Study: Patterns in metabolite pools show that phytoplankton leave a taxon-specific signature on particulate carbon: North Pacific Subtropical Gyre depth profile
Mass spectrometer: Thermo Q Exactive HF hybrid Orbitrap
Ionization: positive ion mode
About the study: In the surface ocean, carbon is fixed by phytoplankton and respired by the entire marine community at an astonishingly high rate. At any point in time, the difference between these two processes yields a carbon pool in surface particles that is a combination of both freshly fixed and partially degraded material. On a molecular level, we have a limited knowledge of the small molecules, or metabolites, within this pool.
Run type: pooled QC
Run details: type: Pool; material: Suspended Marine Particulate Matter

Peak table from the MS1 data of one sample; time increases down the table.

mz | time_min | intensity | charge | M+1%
129.055 | 4.69 | 2.2e5 | - | -
109.029 | 4.69 | 2.2e5 | - | -
126.055 | 4.69 | 1.7e5 | - | -
99.045 | 4.69 | 1.5e5 | - | -
145.050 | 4.69 | 1.4e5 | - | -
113.024 | 4.69 | 1.4e5 | - | -
96.045 | 4.69 | 1.2e5 | - | -
110.060 | 4.69 | 1.2e5 | - | -
141.055 | 4.69 | 9.6e4 | - | -
234.093 | 4.70 | 2.0e5 | 2 | 22
467.179 | 4.70 | 8.8e4 | - | -
488.271 | 4.71 | 9.6e4 | 1 | 33
403.730 | 4.71 | 5.6e4 | - | -
111.021 | 4.74 | 3.5e5 | - | -
439.249 | 4.74 | 6.0e4 | - | -
313.126 | 4.75 | 1.5e5 | - | -
197.117 | 4.75 | 1.1e5 | - | -
308.171 | 4.75 | 8.6e4 | - | -
141.047 | 4.76 | 1.9e5 | - | -
336.202 | 4.76 | 1.1e5 | 1 | 18
364.233 | 4.76 | 5.9e4 | - | -
532.634 | 4.76 | 4.8e4 | - | -
166.080 | 4.77 | 4.9e4 | - | -
111.021 | 4.79 | 3.8e5 | - | -
599.808 | 4.79 | 5.5e4 | 2 | 46
389.857 | 4.79 | 1.5e5 | 3 | 52
480.601 | 4.82 | 5.4e4 | 3 | 76
442.229 | 4.84 | 1.5e5 | 1 | 21
447.184 | 4.84 | 9.8e4 | 1 | 22
482.260 | 4.84 | 5.0e4 | - | -
470.260 | 4.84 | 4.9e4 | - | -
295.178 | 4.85 | 2.2e5 | 2 | 28
303.176 | 4.85 | 6.8e4 | - | -
419.192 | 4.85 | 5.4e4 | - | -
485.238 | 4.86 | 4.8e4 | - | -
111.021 | 4.87 | 3.5e5 | - | -
135.097 | 4.89 | 2.0e5 | - | -
134.090 | 4.89 | 2.2e5 | - | -
279.207 | 4.90 | 5.0e4 | - | -
548.272 | 4.91 | 1.0e5 | 1 | 29
180.094 | 4.91 | 2.5e5 | - | -
489.197 | 4.91 | 5.0e4 | - | -
141.047 | 4.92 | 3.0e5 | - | -
136.103 | 4.92 | 2.1e5 | - | -
265.055 | 4.92 | 8.9e4 | - | -
172.071 | 4.92 | 7.9e4 | - | -
145.050 | 4.92 | 6.8e4 | - | -
306.081 | 4.92 | 1.6e5 | 1 | 12
318.181 | 4.92 | 5.7e4 | - | -
197.097 | 4.92 | 4.7e4 | - | -
182.108 | 4.93 | 5.2e5 | 1 | 10
151.055 | 4.93 | 4.1e5 | 2 | 12
317.075 | 4.93 | 1.5e5 | - | -
277.056 | 4.93 | 7.1e4 | - | -
151.556 | 4.93 | 4.6e4 | - | -
122.089 | 4.93 | 4.6e4 | - | -
171.568 | 4.94 | 6.9e5 | 2 | 11
134.090 | 4.94 | 6.3e5 | - | -
133.084 | 4.94 | 3.1e5 | - | -
163.579 | 4.94 | 6.0e4 | - | -
237.083 | 4.94 | 4.5e4 | - | -
180.096 | 4.94 | 2.0e5 | - | -
301.102 | 4.95 | 5.4e4 | - | -
156.991 | 4.95 | 1.9e5 | - | -
136.100 | 4.95 | 1.2e5 | - | -
216.096 | 4.95 | 6.7e4 | - | -
366.203 | 4.97 | 5.7e4 | - | -
336.192 | 4.98 | 6.1e4 | - | -
151.092 | 4.98 | 6.0e5 | 1 | 9
141.047 | 4.98 | 3.8e5 | 1 | 13
111.021 | 4.98 | 3.7e5 | - | -
111.044 | 4.98 | 3.4e5 | - | -
129.055 | 4.98 | 2.1e5 | - | -
143.034 | 4.98 | 1.7e5 | - | -
113.024 | 4.98 | 1.7e5 | - | -
115.039 | 4.98 | 1.6e5 | - | -
109.029 | 4.98 | 1.5e5 | - | -
99.045 | 4.98 | 1.4e5 | - | -
126.055 | 4.98 | 1.2e5 | - | -
110.060 | 4.98 | 1.2e5 | - | -
145.050 | 4.98 | 1.2e5 | - | -
96.045 | 4.98 | 8.9e4 | - | -
123.097 | 4.98 | 7.3e4 | - | -
94.547 | 4.98 | 6.0e4 | - | -
152.095 | 4.98 | 5.2e4 | - | -
137.065 | 4.98 | 4.9e4 | - | -
313.155 | 4.99 | 2.0e5 | 1 | 17
424.255 | 5.00 | 4.8e4 | - | -
361.186 | 5.00 | 4.5e4 | - | -
401.179 | 5.00 | 6.7e4 | - | -
396.223 | 5.00 | 6.7e4 | - | -
127.039 | 5.01 | 6.1e5 | - | -
111.044 | 5.01 | 1.6e5 | - | -
416.251 | 5.01 | 6.5e4 | 2 | 32
177.055 | 5.01 | 6.5e4 | - | -
324.202 | 5.01 | 5.7e4 | - | -
537.253 | 5.01 | 3.7e5 | 1 | 22
141.047 | 5.01 | 3.2e5 | - | -
515.271 | 5.01 | 2.6e5 | 1 | 25
560.329 | 5.01 | 2.3e5 | 1 | 28
150.085 | 5.01 | 1.3e5 | - | -
368.161 | 5.01 | 6.3e4 | - | -
277.112 | 5.01 | 4.9e4 | - | -
298.614 | 5.01 | 4.7e4 | - | -
391.227 | 5.02 | 6.2e4 | - | -
123.046 | 5.03 | 8.3e4 | - | -
428.250 | 5.04 | 5.6e4 | - | -
123.046 | 5.05 | 7.9e4 | - | -
111.021 | 5.06 | 3.8e5 | - | -
175.573 | 5.06 | 6.3e4 | - | -
156.991 | 5.08 | 2.1e5 | - | -
123.046 | 5.08 | 9.0e4 | - | -
155.060 | 5.08 | 4.9e4 | - | -
489.936 | 5.09 | 2.4e5 | 3 | 66
438.751 | 5.09 | 5.3e4 | 2 | 59
350.208 | 5.11 | 5.0e4 | - | -
480.601 | 5.12 | 1.7e5 | 3 | 85
216.095 | 5.12 | 6.0e4 | - | -
195.082 | 5.12 | 1.5e5 | 1 | 15
245.139 | 5.12 | 1.5e5 | - | -
227.128 | 5.12 | 6.1e4 | - | -
285.131 | 5.12 | 5.0e4 | - | -
182.033 | 5.13 | 7.4e4 | - | -
332.171 | 5.13 | 7.2e4 | - | -
111.021 | 5.13 | 3.7e5 | - | -
188.564 | 5.15 | 1.5e5 | - | -
274.090 | 5.16 | 5.1e4 | - | -
371.132 | 5.17 | 8.6e4 | - | -
366.176 | 5.17 | 7.2e4 | - | -
318.182 | 5.17 | 8.2e4 | 1 | 19
505.226 | 5.17 | 5.8e4 | - | -
127.039 | 5.18 | 6.6e5 | - | -
141.047 | 5.18 | 3.3e5 | - | -
111.044 | 5.18 | 1.3e5 | - | -
129.055 | 5.18 | 6.9e4 | - | -
394.208 | 5.18 | 5.7e4 | - | -
216.096 | 5.19 | 7.6e4 | - | -
111.021 | 5.19 | 3.9e5 | - | -
123.046 | 5.19 | 8.2e4 | - | -
156.991 | 5.20 | 1.9e5 | - | -
393.266 | 5.21 | 4.5e4 | - | -
127.039 | 5.22 | 4.2e5 | - | -
126.055 | 5.22 | 7.8e4 | - | -
123.046 | 5.23 | 8.0e4 | - | -
141.047 | 5.23 | 3.4e5 | - | -
145.050 | 5.23 | 7.4e4 | - | -
123.046 | 5.25 | 8.3e4 | - | -
448.717 | 5.27 | 1.3e5 | 2 | 42
276.984 | 5.27 | 5.0e4 | - | -
156.991 | 5.28 | 2.4e5 | - | -
111.021 | 5.28 | 3.8e5 | - | -
127.039 | 5.30 | 4.7e5 | - | -
433.248 | 5.30 | 1.2e5 | - | -
111.044 | 5.30 | 8.4e4 | - | -
115.039 | 5.30 | 5.5e4 | - | -
202.144 | 5.30 | 4.7e4 | - | -
656.350 | 5.31 | 9.3e4 | 2 | 78
464.250 | 5.32 | 8.1e4 | - | -
436.218 | 5.32 | 4.9e4 | - | -
401.181 | 5.32 | 9.7e4 | 1 | 22
480.281 | 5.32 | 7.2e4 | - | -
472.276 | 5.32 | 5.4e4 | - | -
535.239 | 5.32 | 5.2e4 | - | -
111.021 | 5.33 | 4.3e5 | - | -
150.085 | 5.33 | 1.9e5 | - | -
233.079 | 5.34 | 2.0e5 | 1 | 10
149.060 | 5.34 | 1.7e5 | - | -
211.097 | 5.35 | 9.7e4 | - | -
111.021 | 5.36 | 3.6e5 | - | -
509.274 | 5.36 | 4.7e4 | - | -
156.991 | 5.37 | 2.0e5 | - | -
123.046 | 5.37 | 9.0e4 | - | -
111.044 | 5.38 | 3.0e5 | - | -
129.055 | 5.38 | 2.1e5 | - | -
109.029 | 5.38 | 1.6e5 | - | -
115.039 | 5.38 | 1.4e5 | - | -
99.045 | 5.38 | 1.1e5 | - | -
126.055 | 5.38 | 1.0e5 | - | -
143.034 | 5.38 | 1.0e5 | - | -
145.050 | 5.38 | 9.4e4 | - | -
113.024 | 5.38 | 9.4e4 | - | -
141.047 | 5.39 | 3.6e5 | - | -
110.060 | 5.39 | 6.6e4 | - | -
111.021 | 5.41 | 3.5e5 | - | -
123.046 | 5.41 | 9.0e4 | - | -
318.182 | 5.41 | 5.5e4 | - | -
141.047 | 5.42 | 4.6e5 | - | -
151.092 | 5.42 | 3.3e5 | 1 | 9
111.044 | 5.42 | 2.3e5 | - | -
124.040 | 5.42 | 1.1e5 | - | -
145.050 | 5.42 | 1.0e5 | - | -
126.055 | 5.42 | 9.7e4 | - | -
113.024 | 5.42 | 9.4e4 | - | -
96.045 | 5.42 | 9.1e4 | - | -
109.029 | 5.42 | 8.6e4 | - | -
112.076 | 5.42 | 7.3e4 | - | -
157.122 | 5.42 | 5.1e4 | - | -
110.060 | 5.42 | 9.4e4 | - | -
816.380 | 5.45 | 6.0e4 | 2 | 104
123.046 | 5.45 | 1.0e5 | - | -
